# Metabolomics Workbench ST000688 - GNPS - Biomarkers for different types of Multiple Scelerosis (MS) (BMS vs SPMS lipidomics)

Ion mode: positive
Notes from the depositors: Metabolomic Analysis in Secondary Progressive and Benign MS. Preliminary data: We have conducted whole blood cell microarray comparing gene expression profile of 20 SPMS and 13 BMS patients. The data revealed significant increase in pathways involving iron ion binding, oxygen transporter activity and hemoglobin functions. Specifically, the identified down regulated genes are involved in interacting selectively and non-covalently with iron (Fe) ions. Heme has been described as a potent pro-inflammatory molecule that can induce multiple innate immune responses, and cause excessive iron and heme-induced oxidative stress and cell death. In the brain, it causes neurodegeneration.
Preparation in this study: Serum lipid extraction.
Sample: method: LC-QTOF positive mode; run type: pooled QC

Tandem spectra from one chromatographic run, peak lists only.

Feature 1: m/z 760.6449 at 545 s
strong (>30%): 184.0726 760.6447
medium (5-30%): 465.3932 463.3769 599.5057 573.4887 743.6229 461.3604 601.5200 487.3775 489.3950
weak (<5%): 185.0769 571.4718

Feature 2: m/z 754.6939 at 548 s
strong (>30%): 754.6979 88.1130
medium (5-30%): 551.5057 523.4748 736.7215 474.4687 236.2343 577.5327 710.5554 695.5103 667.6805
weak (<5%): 184.0724 88.0744 500.4780

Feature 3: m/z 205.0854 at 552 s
strong (>30%): 149.0222
medium (5-30%): 121.0290 163.9662 122.9384 121.0991 127.9522
weak (<5%): 65.0441 107.0860 145.0034

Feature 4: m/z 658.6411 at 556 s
strong (>30%): 640.6295
medium (5-30%): 658.6478 360.3521

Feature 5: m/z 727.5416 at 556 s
strong (>30%): 727.5479
medium (5-30%): 686.4360
weak (<5%): 577.4236 502.3253 478.3350 359.2133 319.1966 265.2504

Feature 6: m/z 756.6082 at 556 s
strong (>30%): 756.6066 696.5825
medium (5-30%): 337.2398 355.2504
weak (<5%): 397.2911 184.0722 416.3071

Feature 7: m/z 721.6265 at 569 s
strong (>30%): 721.6234
medium (5-30%): 521.4578 717.6023 495.4432 451.2159 549.4863 59.0621 184.0760 397.2732
weak (<5%): 465.3920 439.3853 493.4238 580.5410 467.4069

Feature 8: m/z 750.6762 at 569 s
strong (>30%): 750.6650
medium (5-30%): 549.4875 521.4533 88.1129 439.3756 479.4090 477.3931 451.3829 493.4240 465.3958
weak (<5%): 577.5246 563.5003 453.3956 467.4086

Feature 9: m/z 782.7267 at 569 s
strong (>30%): 184.0728 782.7302
medium (5-30%): 723.4955 599.5037 551.5015 502.5016 577.5225 88.1112
weak (<5%): 146.9805 124.9997 264.2691 523.4699

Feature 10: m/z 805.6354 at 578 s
strong (>30%): 805.6370 795.6468
medium (5-30%): 525.4522 745.6053 519.4377 746.4700 599.5021 622.4914 605.5140
weak (<5%): 517.4172 527.4016 573.4944 579.4908 184.0707

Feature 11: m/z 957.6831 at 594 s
strong (>30%): 957.6714 899.7151
weak (<5%): 611.5077 823.6785 940.7451 875.7017

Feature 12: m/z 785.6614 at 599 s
strong (>30%): 785.6600
medium (5-30%): 184.0727
weak (<5%): 185.0755 557.4582 507.4477 767.7604 767.6537 529.4177

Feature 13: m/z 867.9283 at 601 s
strong (>30%): 523.4695 863.7115 595.4718 623.5042 563.8066
medium (5-30%): 577.5042 851.7114 264.2641 600.5080 597.4868 599.4988 583.4700 579.5172 547.4794

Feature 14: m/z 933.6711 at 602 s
strong (>30%): 933.6707 875.7116
medium (5-30%): 915.8488
weak (<5%): 612.5095 588.5025 914.7323 799.6753 916.7474 587.5037 613.5235

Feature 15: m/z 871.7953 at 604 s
strong (>30%): 576.5065 598.4916 574.4915 854.7322 575.5035 597.4883 573.4878
medium (5-30%): 600.5065 572.4755 578.5219 599.5034 836.7225 550.4911 261.2208

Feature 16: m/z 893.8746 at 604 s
strong (>30%): 576.5071 574.4949 549.4886 598.4929 575.5041 597.4897 573.4917
medium (5-30%): 600.5122 877.7303 572.4816 577.5192 578.5242 599.5031 621.4913

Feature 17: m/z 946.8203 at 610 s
strong (>30%): 625.5196 601.5195 929.7599
medium (5-30%): 647.5035 339.2895 623.5031 599.5031 627.5355 649.5187 673.5193 287.2366 203.1790 269.2260 311.2372

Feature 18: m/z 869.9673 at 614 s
strong (>30%): 855.7430 599.5055
medium (5-30%): 525.4682 588.5999 597.4909 577.5209 853.7341 573.4860 551.5047 589.6075 543.4768 261.2192 587.5923 837.7319

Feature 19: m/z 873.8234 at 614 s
strong (>30%): 576.5057 600.5067 856.7485 575.5027 599.5031 574.4916 578.5222 573.4885 577.5179 602.5214
medium (5-30%): 601.5181 838.7380 263.2365 261.2208

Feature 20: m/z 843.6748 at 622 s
strong (>30%): 587.5970 843.6845 264.2688 265.2719 586.5938
medium (5-30%): 827.7081 615.6281 236.2361 364.3588 250.2507 614.6345 573.4974 841.1173 605.6111

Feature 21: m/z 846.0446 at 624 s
strong (>30%): 549.4871 573.4893 601.5189 563.5007 547.4743 575.5018 551.5128
medium (5-30%): 603.5436 578.5212 571.4652 577.5185 548.4735 236.2291 829.7348

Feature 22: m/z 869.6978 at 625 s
strong (>30%): 869.7081 264.2696 613.6136 262.2531 587.5963
medium (5-30%): 853.7288 265.2714 612.6091 615.6283 586.5933 263.2557 236.2360 614.6245 237.2435

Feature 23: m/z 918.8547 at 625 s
strong (>30%): 614.8981 613.8942 918.8663
medium (5-30%): 614.6243 615.8993 577.5192 601.5192 612.8866 264.2685
weak (<5%): 575.5041

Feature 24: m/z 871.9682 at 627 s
strong (>30%): 575.5033 868.7489 599.5018 601.5215 853.7633 589.5179 591.5291
medium (5-30%): 586.4890 265.2704 545.4955 577.5160 855.7451 551.5037 573.4894

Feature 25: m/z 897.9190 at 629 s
strong (>30%): 599.5033 883.7651 601.5223 600.5065 577.5192
medium (5-30%): 881.7652 627.5262 883.7928 625.5152 879.7693 880.7525 576.5030 265.2730 598.5018

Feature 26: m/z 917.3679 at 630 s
strong (>30%): 612.8867 613.8925 905.7579
medium (5-30%): 611.8788
weak (<5%): 614.8985 623.5018 601.5220 625.5176

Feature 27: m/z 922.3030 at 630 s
strong (>30%): 922.3042
medium (5-30%): 577.5211
weak (<5%): 88.1129 649.5214 623.5016 601.5190 625.5229 905.7598 919.7895 575.5020

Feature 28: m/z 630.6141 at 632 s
strong (>30%): 630.6195 262.2518
medium (5-30%): 264.2675 612.6080 280.2622
weak (<5%): 600.6006 282.2812 250.2508 341.3006 265.2562 95.0864 318.2814

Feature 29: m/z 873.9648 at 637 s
strong (>30%): 575.5021 601.5203 577.5191 576.5052 600.5069
medium (5-30%): 856.7505 603.5356 599.5032 265.2721 857.7635 591.5319 574.4879 616.6273 617.6329

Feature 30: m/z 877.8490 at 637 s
strong (>30%): 578.5217 604.5384 577.5187 603.5349 576.5076 580.5382
medium (5-30%): 579.5338 575.5043 860.7804
weak (<5%): 606.5522 265.2527 874.9777

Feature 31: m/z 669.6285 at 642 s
strong (>30%): 371.3586 370.3558 669.6310 372.3622
medium (5-30%): 369.3517
weak (<5%): 244.2134 135.1168 161.1316

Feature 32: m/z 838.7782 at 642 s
strong (>30%): 838.7855 565.5195
medium (5-30%): 551.5033 537.4881 579.5319
weak (<5%): 779.6121 593.5588

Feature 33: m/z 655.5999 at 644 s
strong (>30%): 655.5979
medium (5-30%): 287.2556 369.3516
weak (<5%): 370.3562 341.3041 161.1311 147.1173 215.1813 135.1171 203.1790 297.2552 189.1621 121.1008 373.3112

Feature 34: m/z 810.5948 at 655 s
strong (>30%): 810.5997
medium (5-30%): 184.0732 750.5777 537.5257
weak (<5%): 370.3555 369.3483 537.4901 751.5239 627.5286 749.5861 551.5127 322.2129 381.2329 565.5583

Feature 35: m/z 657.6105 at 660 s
strong (>30%): 657.6135
medium (5-30%): 289.2716 369.3514
weak (<5%): 370.3532 215.1815 580.3420 310.0465 161.1337 175.1463 622.4297 217.1961 135.1144 265.2552 219.2103

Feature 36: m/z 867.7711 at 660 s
strong (>30%): 580.5374 579.5337

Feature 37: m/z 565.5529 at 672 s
strong (>30%): 565.5552
weak (<5%): 57.0736 127.1451 548.9128 85.1027 113.1315 71.0878 99.1155

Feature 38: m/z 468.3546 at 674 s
strong (>30%): 468.3574
medium (5-30%): 425.3347 202.0594 188.0436 257.1104 189.0487 408.2061
weak (<5%): 149.0238 244.1113 453.3356 159.0391 425.3585 283.1690 369.3421

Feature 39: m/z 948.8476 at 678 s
strong (>30%): 948.8452 649.6115 675.6258
medium (5-30%): 647.5967 661.6144 577.5172 591.5345 579.5370 939.8284 605.5529 563.5023
weak (<5%): 677.6400 689.6443 565.5187

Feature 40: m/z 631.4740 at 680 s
strong (>30%): 631.4691
medium (5-30%): 563.4434 263.1263
weak (<5%): 195.0976 265.2528

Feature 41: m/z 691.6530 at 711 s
strong (>30%): 691.6601 413.2659
medium (5-30%): 301.1401
weak (<5%): 369.3498 370.3538

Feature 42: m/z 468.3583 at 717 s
strong (>30%): 468.3570
medium (5-30%): 202.0595 425.3392 188.0435
weak (<5%): 189.0515 159.0411 257.1151 453.3335 244.1062 451.3632 327.1902 190.0583 397.2726

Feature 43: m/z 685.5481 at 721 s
strong (>30%): 685.5541
medium (5-30%): 317.2084
weak (<5%): 683.3481 468.4136 165.0905

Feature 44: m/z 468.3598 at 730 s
strong (>30%): 468.3583
medium (5-30%): 202.0593 425.3393 188.0444
weak (<5%): 189.0516 257.1133 453.3328 451.3664 244.1092 159.0405 466.8475 283.1743 190.0628 408.9073
